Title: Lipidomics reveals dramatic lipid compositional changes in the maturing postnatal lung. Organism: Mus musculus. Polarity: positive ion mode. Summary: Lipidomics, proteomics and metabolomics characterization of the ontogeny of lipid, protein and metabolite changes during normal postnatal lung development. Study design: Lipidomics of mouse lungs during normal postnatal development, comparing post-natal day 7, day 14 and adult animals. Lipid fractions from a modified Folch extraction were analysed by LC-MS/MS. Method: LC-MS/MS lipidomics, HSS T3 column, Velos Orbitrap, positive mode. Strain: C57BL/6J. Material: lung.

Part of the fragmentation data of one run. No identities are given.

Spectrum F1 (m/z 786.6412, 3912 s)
M/Z	Abund
769.653	100.0
440.404	44.4
489.388	36.9
441.402	28.6
599.531	26.7
184.027	26.3
439.388	23.5
392.298	17.6
597.525	16.1
491.413	12.1

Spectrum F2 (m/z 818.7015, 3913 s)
M/Z	Abund
184.072	100.0
185.076	29.6
186.076	19.3
124.999	4.6
187.080	2.0

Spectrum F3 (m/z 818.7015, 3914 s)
M/Z	Abund
183.986	100.0
185.002	34.5
800.709	26.3
185.967	24.8
677.661	8.1
187.012	3.9
759.673	2.1

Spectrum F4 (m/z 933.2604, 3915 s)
M/Z	Abund
915.685	100.0
914.804	96.5
676.577	73.9
916.670	41.0
650.559	39.3
873.638	37.5
617.613	32.8
898.055	32.2
610.533	31.4
900.839	30.2

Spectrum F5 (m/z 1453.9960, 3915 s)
M/Z	Abund
736.763	100.0
1438.366	82.4
1252.132	71.2
1423.017	67.1
851.887	64.6
1410.425	64.6
734.651	60.9
637.824	54.9
827.638	53.9
1014.866	52.3

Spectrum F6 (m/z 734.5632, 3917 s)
M/Z	Abund
184.035	100.0
717.614	15.3
575.553	13.9
411.333	11.2
437.373	11.0
547.501	9.0
461.352	8.9
439.472	8.9
489.432	5.6
699.657	4.7

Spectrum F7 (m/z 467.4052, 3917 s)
M/Z	Abund
211.114	100.0
183.119	93.8
109.042	33.8
123.056	19.9
137.078	10.0
111.034	8.3
193.125	8.0
449.392	5.9
165.133	5.1
211.989	3.3

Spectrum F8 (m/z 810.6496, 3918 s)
M/Z	Abund
465.402	100.0
793.678	36.2
184.051	16.2
491.455	15.9
751.593	13.3
621.522	12.7
537.490	10.3
311.206	8.7
489.406	8.7
539.432	8.7

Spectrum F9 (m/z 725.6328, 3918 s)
M/Z	Abund
725.623	100.0
364.338	28.5
365.239	20.0
707.592	18.8
439.418	13.6
666.535	9.7
362.330	9.5
361.227	8.4
261.184	3.9
469.435	2.4

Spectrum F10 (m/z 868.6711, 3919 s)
M/Z	Abund
183.990	100.0
727.719	17.1
683.664	9.2
727.028	4.5
850.857	2.9
606.613	2.2

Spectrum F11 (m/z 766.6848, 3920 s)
M/Z	Abund
625.566	100.0
184.011	17.0
566.413	9.9
596.502	7.2
565.339	6.9
748.722	6.5
538.482	6.3
595.561	6.2
537.366	6.2
510.531	5.6

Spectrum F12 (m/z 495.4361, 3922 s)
M/Z	Abund
211.133	100.0
239.237	43.4
183.100	31.5
439.157	28.4
123.057	22.5
109.110	22.1
193.194	13.7
137.129	13.1
221.176	5.8
151.200	5.8

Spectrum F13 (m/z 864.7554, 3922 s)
M/Z	Abund
184.072	100.0
146.981	18.2
681.640	17.8
681.549	7.6
659.593	6.7
805.632	5.1
124.999	2.8

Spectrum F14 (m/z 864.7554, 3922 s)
M/Z	Abund
805.635	100.0
591.549	15.6
681.623	14.8
590.515	11.8
577.520	11.2
566.568	10.5
184.068	10.3
576.548	10.0
806.529	9.8
567.540	9.2

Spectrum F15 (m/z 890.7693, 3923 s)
M/Z	Abund
831.606	100.0
749.685	58.1
577.558	22.8
593.533	20.6
592.579	19.9
707.618	18.3
576.523	18.1
832.611	17.5
617.576	16.2
855.778	14.0

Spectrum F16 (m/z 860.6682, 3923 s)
M/Z	Abund
539.416	100.0
515.434	90.6
843.740	77.9
671.545	19.5
599.547	19.2
229.166	16.6
476.379	15.2
541.464	13.5
825.725	9.4
311.212	7.8

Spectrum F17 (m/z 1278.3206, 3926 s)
M/Z	Abund
355.125	100.0
429.161	49.2
1261.009	40.4
341.035	38.1
445.529	32.8
430.095	29.3
324.954	27.5
356.065	26.3
371.146	21.0
843.918	19.1

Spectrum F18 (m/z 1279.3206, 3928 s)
M/Z	Abund
431.051	100.0
430.030	85.8
445.143	85.7
446.056	84.6
834.528	73.1
506.279	65.9
520.149	61.4
343.916	58.6
341.005	55.2
371.894	54.7

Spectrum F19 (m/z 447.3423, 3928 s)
M/Z	Abund
289.089	100.0
141.061	68.1
307.131	26.6
85.109	21.2
99.065	14.5
431.075	8.8
148.965	6.2
289.758	2.8
429.370	2.6

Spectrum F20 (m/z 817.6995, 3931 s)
M/Z	Abund
184.018	100.0
799.739	22.8
184.973	22.2
186.023	6.7
676.705	5.2
798.705	3.6

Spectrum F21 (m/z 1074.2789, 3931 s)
M/Z	Abund
237.077	100.0
238.078	35.7
239.074	31.6
223.062	7.7
240.075	5.7
149.042	2.6
311.096	2.6
357.065	2.5
313.092	2.4
355.068	2.2

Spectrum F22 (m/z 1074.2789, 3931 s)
M/Z	Abund
237.066	100.0
239.098	50.5
238.070	34.3
357.049	20.0
373.120	15.1
311.125	14.1
355.184	13.3
240.082	11.5
312.186	11.1
683.246	11.1

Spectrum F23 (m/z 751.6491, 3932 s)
M/Z	Abund
733.626	100.0
364.275	93.9
390.289	92.5
627.555	87.2
365.238	78.6
387.307	76.6
391.325	69.5
388.308	67.0
541.630	24.6
415.393	24.2

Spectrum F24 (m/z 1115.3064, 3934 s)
M/Z	Abund
1038.450	100.0
1066.373	47.4
489.187	36.6
876.294	28.2
1075.375	26.8
665.999	22.0
1039.363	20.7
642.470	19.8
238.153	15.1
355.109	14.9

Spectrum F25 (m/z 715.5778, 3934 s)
M/Z	Abund
715.568	100.0
515.415	53.8
543.429	46.3
433.319	24.4
461.343	20.0
487.357	13.3
521.450	7.3
493.434	6.9
489.352	3.9
411.310	3.6

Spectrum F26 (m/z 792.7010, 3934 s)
M/Z	Abund
100.112	100.0
184.072	71.9
185.076	12.5
186.076	6.2
124.999	4.8
95.085	3.2
109.100	2.3

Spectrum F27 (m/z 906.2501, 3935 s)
M/Z	Abund
359.026	100.0
355.068	97.6
299.060	55.5
221.083	53.2
225.041	42.0
149.044	41.8
239.093	36.3
285.008	35.8
341.016	35.5
429.086	30.4

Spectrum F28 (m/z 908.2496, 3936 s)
M/Z	Abund
359.026	100.0
355.067	88.5
221.083	72.3
149.044	67.8
299.059	63.0
225.041	56.2
239.093	51.0
361.024	50.7
357.065	45.5
360.026	43.9

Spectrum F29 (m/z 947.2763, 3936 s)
M/Z	Abund
386.294	100.0
928.821	75.2
691.559	55.8
690.626	35.4
663.501	28.1
673.784	23.7
645.754	23.5
616.570	23.1
664.612	21.1
781.783	19.7

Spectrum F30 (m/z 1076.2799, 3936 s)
M/Z	Abund
237.078	100.0
239.074	73.1
238.078	49.2
240.075	17.5
223.062	11.1
225.057	10.5
241.068	7.5
224.062	6.3
301.054	3.5
183.072	2.9

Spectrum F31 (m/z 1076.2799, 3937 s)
M/Z	Abund
239.025	100.0
237.012	81.7
238.026	70.7
357.000	33.7
240.032	33.5
313.146	25.1
241.071	21.2
373.190	15.6
311.115	15.0
314.198	13.9

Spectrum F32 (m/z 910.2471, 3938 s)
M/Z	Abund
361.024	100.0
357.066	95.0
149.044	86.7
221.083	77.0
355.067	73.0
359.027	72.8
360.026	60.4
356.068	57.1
299.059	53.9
225.041	49.2

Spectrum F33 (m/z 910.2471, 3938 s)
M/Z	Abund
431.068	100.0
430.048	49.0
432.039	48.2
357.046	45.9
429.077	40.8
433.075	40.8
356.035	28.8
355.012	27.6
342.975	23.2
358.023	16.3

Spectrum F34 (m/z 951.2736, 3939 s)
M/Z	Abund
389.252	100.0
668.739	89.1
669.610	75.7
847.434	73.0
785.675	67.1
652.639	65.2
893.063	63.7
429.977	53.9
601.597	53.6
932.867	53.0

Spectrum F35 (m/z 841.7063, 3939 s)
M/Z	Abund
183.998	100.0
823.699	28.5
782.609	11.6
669.473	6.1
561.421	6.0
513.448	5.3
656.621	5.2

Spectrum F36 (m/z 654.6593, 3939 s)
M/Z	Abund
636.652	100.0
285.296	19.2
284.293	13.5
267.286	11.2
369.389	8.9
286.299	8.5
266.282	7.6
618.641	6.4
370.392	5.9
303.307	3.9

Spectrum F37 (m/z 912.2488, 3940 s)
M/Z	Abund
357.065	100.0
361.024	96.4
149.044	87.1
301.057	65.5
362.025	61.2
358.066	60.4
359.057	53.4
363.021	48.7
223.079	46.3
287.004	44.5

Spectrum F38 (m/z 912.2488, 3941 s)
M/Z	Abund
431.067	100.0
433.053	98.4
432.157	75.1
358.079	49.0
357.017	47.9
358.990	45.9
430.034	37.4
895.223	34.1
343.001	32.2
434.022	28.6

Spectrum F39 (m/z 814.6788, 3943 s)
M/Z	Abund
184.005	100.0
797.669	28.3
796.719	22.3
185.013	12.0
625.584	3.9
597.627	3.9
673.743	3.8
779.736	3.6
519.500	3.4
795.807	3.2

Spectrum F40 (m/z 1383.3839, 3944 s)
M/Z	Abund
1335.339	100.0
1334.359	50.9
1349.354	46.1
355.186	32.3
430.088	14.8
429.074	13.0
504.157	12.7
1095.552	11.5
1318.693	10.1
1023.571	8.7

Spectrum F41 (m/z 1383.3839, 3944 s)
M/Z	Abund
1334.144	100.0
1333.022	14.0
1348.461	12.4
503.050	9.7
355.050	6.8
429.017	5.1
1336.314	4.5
324.931	4.0
1347.860	3.7
340.980	3.7

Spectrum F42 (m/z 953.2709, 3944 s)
M/Z	Abund
429.299	100.0
876.258	87.0
697.646	78.1
431.122	76.7
861.714	72.0
672.706	69.0
356.055	55.2
935.920	53.2
673.708	50.7
841.638	48.8

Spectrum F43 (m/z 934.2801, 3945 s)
M/Z	Abund
917.786	100.0
599.565	42.7
875.750	37.5
899.721	37.5
623.580	35.7
916.852	34.5
876.760	26.2
589.538	25.3
900.831	23.9
577.480	22.2

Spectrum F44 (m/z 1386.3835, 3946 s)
M/Z	Abund
1337.484	100.0
1305.374	68.8
431.177	35.6
1352.005	33.7
1321.307	32.1
848.353	28.5
1351.258	26.3
1098.246	22.8
417.010	22.5
522.017	22.2

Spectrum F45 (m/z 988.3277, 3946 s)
M/Z	Abund
969.982	100.0
643.554	53.4
970.967	32.0
624.527	31.5
956.763	30.6
345.059	27.2
695.639	24.4
693.474	23.6
764.479	23.3
267.156	20.9

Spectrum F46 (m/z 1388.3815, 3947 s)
M/Z	Abund
1339.262	100.0
1338.192	52.9
1353.007	25.2
1055.334	19.9
1350.928	13.9
1206.411	12.1
361.275	10.7
729.506	10.5
780.482	9.0
680.929	6.9

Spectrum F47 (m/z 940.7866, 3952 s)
M/Z	Abund
923.793	100.0
625.564	95.8
667.554	69.4
905.773	57.6
881.636	31.3
593.622	29.1
594.561	27.7
577.557	27.3
619.567	25.0
641.609	24.6

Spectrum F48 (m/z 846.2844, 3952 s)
M/Z	Abund
221.083	100.0
225.041	90.0
184.072	74.9
239.093	63.9
149.044	56.9
299.060	48.8
295.101	27.8
281.049	22.2
167.054	20.3
355.067	10.8

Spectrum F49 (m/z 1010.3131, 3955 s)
M/Z	Abund
236.994	100.0
311.028	17.8
371.055	12.4
355.030	9.9
445.085	7.3
429.158	7.1
385.071	7.0
459.198	7.0
607.216	6.5
533.211	6.4

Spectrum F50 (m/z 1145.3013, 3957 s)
M/Z	Abund
237.077	100.0
238.078	26.0
239.074	15.2
223.062	14.5
207.030	3.4
149.044	2.8
359.025	2.5
224.062	2.1
312.096	2.1
225.059	2.1

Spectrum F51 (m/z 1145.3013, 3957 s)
M/Z	Abund
237.049	100.0
238.090	33.6
311.075	31.6
429.079	26.8
355.074	26.7
831.331	24.5
341.052	20.4
280.922	20.4
431.135	17.5
371.024	17.3

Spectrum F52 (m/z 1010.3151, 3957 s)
M/Z	Abund
236.985	100.0
238.080	32.8
238.995	23.6
311.119	16.8
371.113	14.7
355.058	14.4
535.013	10.5
312.190	8.5
429.150	7.3
445.076	6.9

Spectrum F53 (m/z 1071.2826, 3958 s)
M/Z	Abund
237.078	100.0
238.078	24.8
239.075	14.4
355.068	7.8
221.083	5.1
223.062	4.7
281.050	4.5
299.060	4.4
311.098	4.3
149.043	3.3

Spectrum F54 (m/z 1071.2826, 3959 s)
M/Z	Abund
236.989	100.0
311.153	19.4
238.052	17.9
429.139	16.9
355.036	16.3
356.054	11.4
1039.212	11.0
281.045	10.3
503.136	9.8
239.102	9.1

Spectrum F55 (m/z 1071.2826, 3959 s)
M/Z	Abund
237.089	100.0
355.078	34.7
237.992	26.6
311.095	19.6
1038.271	12.7
312.113	12.7
356.089	12.4
430.118	10.8
503.152	10.6
504.278	10.2

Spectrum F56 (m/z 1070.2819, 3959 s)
M/Z	Abund
237.043	100.0
354.984	38.5
311.157	23.4
429.118	17.4
503.126	15.8
371.041	13.9
341.034	13.7
280.995	12.6
459.249	10.4
445.147	10.4

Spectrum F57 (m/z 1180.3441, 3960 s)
M/Z	Abund
1131.251	100.0
1129.319	2.1

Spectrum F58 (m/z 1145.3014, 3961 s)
M/Z	Abund
237.022	100.0
371.204	35.6
355.135	31.8
429.103	26.8
311.059	26.4
238.008	25.3
281.048	23.4
340.983	18.3
312.013	18.1
356.082	15.1

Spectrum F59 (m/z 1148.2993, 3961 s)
M/Z	Abund
237.078	100.0
239.074	28.8
238.078	25.5
223.061	5.5
240.075	4.1
862.490	3.3
299.055	3.2
416.400	3.1
583.286	3.1
1122.585	2.7

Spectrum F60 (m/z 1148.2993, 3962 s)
M/Z	Abund
237.067	100.0
238.070	60.9
431.175	33.3
311.070	32.8
239.000	31.2
357.089	30.8
313.087	29.0
1130.116	24.5
521.224	23.0
386.380	22.6
